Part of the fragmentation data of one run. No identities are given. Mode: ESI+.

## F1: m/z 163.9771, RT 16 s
78.9514 : 2, 87.0991 : 2, 103.0394 : 3, 104.9518 : 3, 120.9656 : 15, 138.9714 : 3, 142.0307 : 3, 162.1140 : 2, 163.9771 : 100

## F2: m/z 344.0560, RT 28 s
103.0011 : 8, 112.9913 : 8, 136.0622 : 49, 137.0439 : 9, 152.0519 : 10, 154.9370 : 9, 163.0718 : 10, 170.0463 : 22, 170.9685 : 8, 191.0467 : 10, 229.0729 : 9, 244.9820 : 9, 250.9785 : 8, 262.9818 : 8, 275.1167 : 9, 297.0370 : 8, 317.0072 : 8, 344.0573 : 100

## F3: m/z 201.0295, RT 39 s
84.0413 : 51, 98.0223 : 50, 98.9746 : 100, 124.0375 : 40, 125.9592 : 41, 132.9588 : 76, 134.9964 : 62, 138.1066 : 36, 148.0619 : 31, 155.9751 : 52, 158.0119 : 50, 161.0090 : 36, 171.9902 : 33, 173.9846 : 43, 177.1017 : 36, 177.9832 : 50, 195.0154 : 56, 199.0218 : 33

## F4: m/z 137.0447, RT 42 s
74.9521 : 7, 98.0233 : 7, 102.9677 : 7, 110.0303 : 5, 117.9857 : 5, 128.9325 : 4, 137.0454 : 100

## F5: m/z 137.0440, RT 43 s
91.0535 : 9, 127.9928 : 9, 137.0458 : 100

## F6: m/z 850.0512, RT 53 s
256.9384 : 8, 360.0070 : 6, 370.8383 : 6, 392.4715 : 6, 414.8975 : 6, 418.8244 : 6, 542.8553 : 7, 545.4011 : 6, 560.9492 : 6, 614.9545 : 8, 635.8996 : 6, 635.9609 : 7, 675.9737 : 13, 676.9754 : 7, 732.8889 : 8, 807.9951 : 100, 809.0135 : 13, 850.0433 : 37

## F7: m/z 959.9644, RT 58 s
291.0725 : 22, 403.9644 : 11, 417.9321 : 15, 442.4965 : 12, 449.9734 : 13, 482.9690 : 15, 491.9801 : 12, 524.8779 : 13, 562.9377 : 12, 617.7901 : 16, 659.8454 : 11, 745.5169 : 13, 825.9756 : 23, 860.3948 : 12, 923.0315 : 12, 957.9106 : 13, 957.9850 : 15, 959.9683 : 100

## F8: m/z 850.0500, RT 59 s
137.0443 : 7, 236.9696 : 7, 291.0658 : 5, 299.9268 : 14, 339.9307 : 6, 360.9388 : 7, 396.7693 : 7, 431.9463 : 8, 542.9811 : 6, 579.2619 : 9, 583.9725 : 7, 667.0248 : 8, 675.9900 : 11, 716.7835 : 7, 805.8065 : 9, 807.9923 : 100, 809.0010 : 20, 850.0531 : 55

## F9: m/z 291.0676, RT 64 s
100.1150 : 9, 143.1126 : 4, 147.9882 : 6, 151.0346 : 10, 159.0264 : 100, 190.9805 : 7, 192.9086 : 10, 193.0053 : 8, 224.9915 : 9, 225.0247 : 9, 232.8409 : 5, 233.0263 : 8, 250.8801 : 7, 254.0368 : 7, 257.2522 : 7, 267.8842 : 7, 285.8881 : 6, 291.0693 : 49

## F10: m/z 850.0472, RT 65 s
137.0477 : 7, 231.0415 : 6, 269.0948 : 9, 328.9796 : 9, 357.9240 : 6, 400.0452 : 7, 486.0369 : 6, 497.0215 : 7, 500.9952 : 6, 523.9516 : 7, 543.9600 : 18, 563.9750 : 8, 675.9844 : 12, 806.8680 : 8, 808.0030 : 100, 809.0081 : 17, 810.0082 : 7, 850.0453 : 47

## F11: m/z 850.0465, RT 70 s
137.0443 : 13, 182.9713 : 5, 291.0693 : 12, 320.9119 : 6, 359.9891 : 7, 360.9330 : 6, 381.9446 : 8, 431.9590 : 6, 460.5344 : 7, 521.8929 : 6, 551.8619 : 7, 563.9512 : 11, 675.9910 : 23, 699.8511 : 7, 716.5637 : 7, 808.0004 : 100, 809.0169 : 13, 850.0428 : 34

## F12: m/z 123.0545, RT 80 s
80.0481 : 11, 105.9332 : 10, 123.0552 : 100

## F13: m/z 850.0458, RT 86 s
161.0384 : 11, 224.0179 : 10, 227.9235 : 13, 245.9403 : 20, 256.9637 : 9, 319.9210 : 12, 320.9353 : 7, 389.2670 : 11, 563.9772 : 15, 582.4008 : 9, 655.9852 : 12, 675.9692 : 9, 752.2289 : 11, 807.8787 : 11, 807.9369 : 10, 807.9918 : 100, 808.9960 : 15, 850.0479 : 43

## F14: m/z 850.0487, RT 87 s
217.0858 : 9, 245.9367 : 9, 306.2477 : 7, 411.6988 : 7, 456.7824 : 10, 457.9548 : 11, 469.1177 : 8, 526.0209 : 10, 543.9534 : 20, 563.9485 : 6, 675.9968 : 25, 731.1918 : 10, 774.8378 : 7, 789.9820 : 7, 797.7569 : 8, 808.0027 : 100, 809.0046 : 15, 850.0423 : 51

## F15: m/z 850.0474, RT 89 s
175.9897 : 9, 229.9545 : 8, 234.9694 : 8, 258.9568 : 6, 388.9931 : 8, 432.9522 : 6, 499.9599 : 7, 502.8701 : 8, 503.9712 : 10, 550.1725 : 7, 564.3374 : 8, 602.8104 : 9, 675.9905 : 26, 755.7622 : 9, 807.9329 : 16, 807.9983 : 100, 809.0020 : 33, 850.0468 : 22

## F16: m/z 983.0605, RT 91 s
145.0530 : 9, 325.1228 : 15, 414.3427 : 10, 482.8109 : 13, 565.9698 : 11, 598.8926 : 10, 635.7753 : 9, 636.5170 : 8, 648.3121 : 11, 759.1906 : 10, 786.0977 : 8, 817.2090 : 13, 922.0056 : 100, 922.1008 : 9, 923.0297 : 27, 924.0084 : 11, 924.9806 : 11, 941.4811 : 10

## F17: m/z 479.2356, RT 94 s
84.0821 : 7, 129.1053 : 7, 134.0456 : 8, 152.0550 : 6, 188.0517 : 4, 214.0318 : 4, 218.0523 : 4, 252.0745 : 6, 267.1480 : 8, 355.1882 : 5, 367.2389 : 4, 401.2530 : 5, 404.2546 : 4, 419.5089 : 4, 427.7341 : 5, 473.2393 : 7, 476.7138 : 5, 479.2383 : 100

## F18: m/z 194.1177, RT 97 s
111.9626 : 6, 132.9519 : 7, 133.0870 : 11, 135.0415 : 23, 148.9844 : 9, 150.0463 : 6, 150.9678 : 8, 153.9789 : 32, 164.9782 : 5, 167.1138 : 7, 168.9762 : 6, 171.9878 : 20, 176.0587 : 4, 177.0055 : 5, 177.1078 : 5, 194.1186 : 100

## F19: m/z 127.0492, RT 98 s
84.9573 : 20, 97.9803 : 6, 116.9705 : 7, 124.0297 : 11, 127.0479 : 100

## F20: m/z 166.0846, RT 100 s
84.9603 : 53, 85.9444 : 13, 120.0791 : 100, 121.0734 : 12, 121.0864 : 12, 124.0895 : 6, 131.9727 : 15, 137.0919 : 9, 143.9950 : 14, 146.0985 : 5, 148.0903 : 8, 154.9915 : 9, 160.9527 : 8, 162.0056 : 11, 166.0827 : 31

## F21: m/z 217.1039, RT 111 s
88.1119 : 10, 129.9948 : 10, 130.9777 : 9, 150.9673 : 12, 155.9759 : 24, 165.0048 : 10, 173.9834 : 22, 177.0087 : 8, 188.9843 : 11, 190.0819 : 7, 192.9917 : 23, 195.0148 : 10, 197.0815 : 8, 210.9479 : 5, 211.0647 : 9, 217.1029 : 100

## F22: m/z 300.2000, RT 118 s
102.0883 : 15, 123.1142 : 22, 128.1094 : 14, 193.1059 : 11, 193.1382 : 53, 197.0703 : 11, 202.1032 : 44, 206.1540 : 10, 208.0800 : 9, 218.0345 : 9, 249.0445 : 11, 256.1229 : 11, 263.1301 : 10, 283.0406 : 11, 284.0765 : 12, 286.1279 : 10, 286.6929 : 11, 300.2001 : 100

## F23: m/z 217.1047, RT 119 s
111.9786 : 8, 132.9690 : 7, 133.9599 : 8, 155.9719 : 34, 158.0079 : 7, 170.1261 : 13, 171.9450 : 10, 173.9837 : 34, 174.9479 : 8, 174.9642 : 9, 188.8820 : 10, 192.9823 : 27, 193.0178 : 12, 194.9854 : 8, 201.0399 : 10, 203.0763 : 9, 204.9782 : 15, 217.1067 : 100

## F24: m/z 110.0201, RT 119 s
78.0031 : 17, 86.0236 : 11, 87.0038 : 80, 96.0090 : 100, 97.0118 : 11, 98.0136 : 11, 99.0138 : 10, 106.0142 : 15

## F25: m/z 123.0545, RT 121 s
88.0364 : 10, 90.9436 : 6, 97.0264 : 7, 99.9473 : 13, 105.9326 : 6, 107.9502 : 7, 109.0302 : 10, 112.0135 : 7, 113.9621 : 24, 117.8578 : 4, 117.9788 : 5, 120.0112 : 7, 123.0548 : 100

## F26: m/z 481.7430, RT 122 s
86.0971 : 100, 87.0962 : 28, 88.0366 : 41, 129.1004 : 30, 134.0452 : 31, 156.0103 : 31, 177.0643 : 21, 213.0908 : 36, 226.1496 : 27, 247.1266 : 42, 259.0418 : 27, 351.1169 : 56, 359.1897 : 22, 373.2213 : 36, 405.1363 : 28, 420.8125 : 20, 480.1629 : 36, 481.7478 : 43

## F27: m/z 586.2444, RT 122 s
84.0423 : 23, 86.0973 : 33, 110.0711 : 26, 129.1002 : 43, 130.0612 : 36, 132.1046 : 24, 134.0446 : 26, 159.0897 : 86, 160.0945 : 26, 170.0574 : 26, 197.1270 : 26, 209.1023 : 100, 241.0893 : 21, 253.1060 : 25, 308.1751 : 25, 505.7299 : 31, 577.7384 : 32, 586.2446 : 43

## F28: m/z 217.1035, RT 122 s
111.9794 : 10, 123.0800 : 8, 125.0977 : 7, 131.9752 : 18, 133.9241 : 8, 150.9658 : 20, 155.9703 : 8, 168.9812 : 11, 169.9407 : 8, 171.0381 : 10, 172.0212 : 8, 173.9834 : 35, 177.0054 : 10, 192.9918 : 11, 204.1605 : 11, 207.9484 : 7, 210.9852 : 7, 217.1039 : 100

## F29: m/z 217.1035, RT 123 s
81.0685 : 7, 120.0023 : 9, 132.9592 : 14, 140.0043 : 9, 142.9517 : 10, 151.9690 : 6, 159.0801 : 8, 173.9930 : 12, 174.9536 : 8, 174.9900 : 7, 191.9971 : 10, 192.9784 : 13, 194.9976 : 8, 199.9318 : 6, 210.9779 : 12, 211.0079 : 8, 213.9719 : 8, 217.1033 : 100

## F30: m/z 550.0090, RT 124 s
86.0938 : 15, 103.0521 : 16, 115.9616 : 14, 123.0866 : 12, 129.1028 : 16, 133.9704 : 25, 154.9332 : 11, 201.1306 : 17, 212.9148 : 11, 215.1396 : 12, 500.3619 : 10, 507.6680 : 16, 508.6699 : 11, 526.5062 : 17, 526.9957 : 100, 527.4943 : 43, 547.1318 : 13, 547.4260 : 11

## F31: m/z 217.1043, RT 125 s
123.1185 : 5, 129.0668 : 6, 131.0874 : 5, 132.9570 : 34, 133.9291 : 7, 139.9988 : 9, 142.0838 : 6, 142.9500 : 7, 151.9373 : 7, 156.1082 : 9, 164.9994 : 4, 173.9807 : 20, 174.9775 : 5, 180.0169 : 5, 185.1601 : 13, 188.1035 : 4, 192.9719 : 9, 217.1041 : 100

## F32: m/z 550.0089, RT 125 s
86.0961 : 17, 115.9608 : 21, 129.1040 : 14, 130.1042 : 10, 177.1103 : 22, 207.1022 : 12, 330.9703 : 16, 479.2561 : 11, 519.5148 : 15, 525.9969 : 13, 526.5153 : 11, 526.9969 : 100, 527.4924 : 17, 528.0007 : 11, 531.5053 : 12, 538.4905 : 12, 547.0253 : 11, 548.2968 : 22

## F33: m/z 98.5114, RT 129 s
87.0026 : 47, 87.0348 : 18, 96.0100 : 100

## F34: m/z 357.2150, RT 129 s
123.1181 : 12, 143.0514 : 14, 143.0929 : 33, 159.0641 : 26, 163.0729 : 9, 202.0567 : 11, 202.1099 : 19, 216.1201 : 25, 225.0856 : 12, 242.1404 : 14, 245.1465 : 12, 250.1533 : 55, 251.1547 : 12, 299.0798 : 9, 336.9770 : 11, 341.2438 : 14, 347.4295 : 11, 357.2136 : 100

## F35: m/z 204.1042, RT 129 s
88.0366 : 11, 100.1095 : 24, 115.9803 : 12, 123.9643 : 11, 128.9840 : 17, 129.0661 : 12, 132.9561 : 11, 143.0508 : 14, 153.0668 : 11, 171.0087 : 9, 187.0777 : 10, 194.0404 : 12, 201.9832 : 21, 204.1047 : 100

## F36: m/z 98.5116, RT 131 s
87.0030 : 100, 96.0101 : 92

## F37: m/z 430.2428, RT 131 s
81.0713 : 4, 102.0899 : 3, 115.0356 : 3, 115.0566 : 4, 116.0688 : 3, 117.0730 : 2, 123.1166 : 8, 136.0570 : 2, 159.0643 : 15, 216.1228 : 79, 217.1237 : 7, 233.1163 : 2, 237.0188 : 2, 242.1365 : 2, 251.9122 : 2, 283.1233 : 2, 326.0800 : 2, 430.2434 : 100

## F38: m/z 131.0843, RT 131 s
84.0438 : 5, 85.0249 : 7, 86.0983 : 9, 87.0484 : 11, 91.0527 : 7, 103.0538 : 4, 113.9652 : 11, 116.0593 : 5, 120.9671 : 9, 131.0854 : 100

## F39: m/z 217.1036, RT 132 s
93.0726 : 8, 106.9819 : 10, 113.9616 : 9, 130.9713 : 6, 132.9594 : 6, 136.9312 : 7, 144.0104 : 6, 150.9699 : 7, 166.0551 : 7, 173.9824 : 16, 174.9856 : 14, 192.9363 : 8, 192.9906 : 13, 195.0353 : 10, 201.0406 : 7, 205.9946 : 7, 212.9607 : 7, 217.1043 : 100

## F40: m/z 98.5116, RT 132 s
82.9993 : 33, 87.0041 : 77, 93.0359 : 22, 96.0079 : 100, 97.0042 : 25

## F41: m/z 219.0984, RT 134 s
87.0429 : 7, 92.8999 : 4, 131.9768 : 9, 136.9687 : 10, 177.9790 : 6, 183.0163 : 5, 195.0165 : 5, 195.9535 : 6, 196.9933 : 4, 215.0651 : 4, 216.9921 : 5, 219.1002 : 100

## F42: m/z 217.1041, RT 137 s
81.0314 : 12, 98.9751 : 11, 126.9695 : 10, 131.9705 : 9, 132.9598 : 26, 133.9233 : 8, 137.0234 : 5, 150.9733 : 9, 166.9892 : 8, 168.9787 : 8, 173.9860 : 9, 177.9520 : 8, 178.9696 : 8, 193.9952 : 12, 204.9656 : 5, 217.1049 : 100

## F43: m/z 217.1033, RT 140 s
120.0874 : 7, 128.0853 : 11, 151.9259 : 6, 155.9737 : 12, 159.0798 : 8, 165.0045 : 10, 167.1064 : 8, 168.9876 : 4, 173.9832 : 9, 174.9684 : 6, 191.9966 : 6, 195.0170 : 5, 199.1086 : 5, 217.1044 : 100

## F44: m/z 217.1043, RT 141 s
89.9612 : 5, 123.0818 : 4, 133.9277 : 4, 142.9373 : 4, 145.1018 : 5, 153.9346 : 5, 155.9760 : 8, 156.9702 : 4, 158.0121 : 4, 173.9857 : 10, 176.0944 : 5, 177.0027 : 3, 180.1488 : 4, 182.9708 : 6, 183.0894 : 4, 191.9719 : 5, 193.0016 : 3, 217.1037 : 100

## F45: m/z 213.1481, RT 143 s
93.0710 : 8, 98.0633 : 9, 109.0583 : 9, 112.0880 : 10, 123.0809 : 15, 129.0383 : 9, 141.0914 : 9, 149.0949 : 11, 149.9599 : 8, 165.1268 : 10, 177.1259 : 15, 183.1411 : 18, 190.9654 : 9, 191.9749 : 11, 195.1383 : 18, 196.1179 : 9, 197.1042 : 9, 213.1491 : 100

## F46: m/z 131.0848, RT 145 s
86.0975 : 27, 100.9433 : 4, 111.9613 : 5, 112.0394 : 8, 113.9571 : 5, 119.0113 : 7, 128.0280 : 10, 129.0682 : 4, 131.0851 : 100

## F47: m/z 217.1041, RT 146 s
95.0471 : 6, 111.9831 : 5, 129.0664 : 7, 131.0799 : 5, 132.9588 : 5, 133.9238 : 5, 150.9791 : 5, 155.9728 : 12, 158.9879 : 5, 159.0810 : 5, 164.0745 : 6, 172.0710 : 7, 174.9506 : 5, 177.0148 : 6, 188.1317 : 5, 191.9730 : 6, 195.0670 : 7, 217.1049 : 100

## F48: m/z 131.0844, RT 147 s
86.0931 : 9, 89.0028 : 10, 91.0522 : 7, 113.9630 : 7, 129.0683 : 8, 131.0845 : 100

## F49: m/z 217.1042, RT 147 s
120.0511 : 5, 123.0819 : 5, 132.9553 : 5, 151.9364 : 7, 155.9674 : 6, 158.0818 : 5, 173.9812 : 27, 192.9771 : 4, 193.0002 : 8, 194.9311 : 8, 202.1430 : 9, 210.9863 : 5, 217.1008 : 100

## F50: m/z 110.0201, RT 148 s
86.0082 : 42, 87.0027 : 85, 91.9479 : 36, 96.0077 : 100, 99.0145 : 61, 100.1370 : 17, 105.0148 : 25

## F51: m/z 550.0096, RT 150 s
115.9565 : 26, 133.9691 : 22, 219.2752 : 11, 226.9457 : 12, 245.1409 : 11, 285.8921 : 12, 340.9283 : 14, 352.1518 : 15, 414.3524 : 11, 467.9823 : 12, 525.9781 : 14, 526.5012 : 18, 526.9924 : 100, 527.4966 : 43, 528.4907 : 24, 538.0083 : 13, 543.9288 : 14, 547.9133 : 13

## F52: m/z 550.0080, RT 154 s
115.9566 : 24, 133.9695 : 41, 136.0623 : 12, 279.0189 : 14, 312.9676 : 10, 427.1534 : 12, 501.6833 : 11, 525.9857 : 15, 526.4901 : 22, 526.9910 : 100, 527.4925 : 55, 531.4755 : 10, 536.2380 : 13, 537.0028 : 15, 537.4980 : 13, 537.9905 : 15, 538.5098 : 16, 540.5069 : 17

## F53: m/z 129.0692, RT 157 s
103.0507 : 6, 129.0687 : 100

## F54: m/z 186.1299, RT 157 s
75.0270 : 18, 93.0353 : 12, 98.9744 : 11, 117.0709 : 9, 119.9746 : 9, 143.0888 : 9, 145.1082 : 23, 157.0997 : 22, 162.0074 : 19, 163.1122 : 100, 164.0259 : 14, 164.0650 : 13, 171.9886 : 10, 172.9927 : 8, 181.0213 : 10, 181.1269 : 40, 182.1227 : 9, 186.1308 : 44

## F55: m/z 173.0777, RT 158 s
80.9912 : 5, 113.9563 : 9, 125.9654 : 10, 129.0704 : 9, 131.0831 : 7, 131.9285 : 47, 132.8924 : 8, 133.9637 : 8, 142.9546 : 11, 143.9923 : 8, 145.9903 : 12, 149.9340 : 7, 151.0688 : 5, 151.9337 : 7, 155.9777 : 15, 167.9725 : 9, 170.0689 : 13, 173.0776 : 100

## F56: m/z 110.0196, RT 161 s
86.0039 : 17, 87.0036 : 100, 90.9471 : 28, 96.0100 : 32, 97.0135 : 20, 99.0111 : 38

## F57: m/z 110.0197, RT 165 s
77.9982 : 25, 87.0017 : 100, 95.1282 : 20, 96.0083 : 72, 98.0116 : 24, 99.0134 : 36, 104.0128 : 22

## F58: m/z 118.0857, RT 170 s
96.5139 : 9, 118.0858 : 100

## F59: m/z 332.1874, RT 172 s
94.9775 : 6, 126.0926 : 6, 132.0087 : 7, 141.0798 : 6, 149.0584 : 5, 171.0795 : 5, 193.0424 : 6, 195.0812 : 9, 200.0498 : 7, 201.0930 : 5, 212.1088 : 14, 230.1222 : 5, 243.1467 : 7, 255.1105 : 6, 287.1849 : 5, 302.0179 : 5, 315.1633 : 8, 332.1906 : 100

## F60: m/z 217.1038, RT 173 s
133.9281 : 7, 139.0082 : 3, 151.9390 : 4, 155.0863 : 4, 158.0134 : 4, 163.0284 : 3, 168.0434 : 5, 171.9972 : 4, 173.9800 : 5, 174.9490 : 3, 174.9942 : 5, 175.9119 : 3, 183.1013 : 3, 193.9765 : 5, 207.0842 : 5, 212.1572 : 4, 214.0034 : 6, 217.1032 : 100

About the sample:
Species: Mus musculus
Mass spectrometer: Bruker impact HD (Q-TOF)
Study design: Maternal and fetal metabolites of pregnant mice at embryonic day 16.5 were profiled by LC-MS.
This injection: time: embryonic day 16.5
Title: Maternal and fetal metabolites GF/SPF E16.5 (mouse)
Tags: Fetomaternal, Germ-Free, Pregnancy, Microbiome
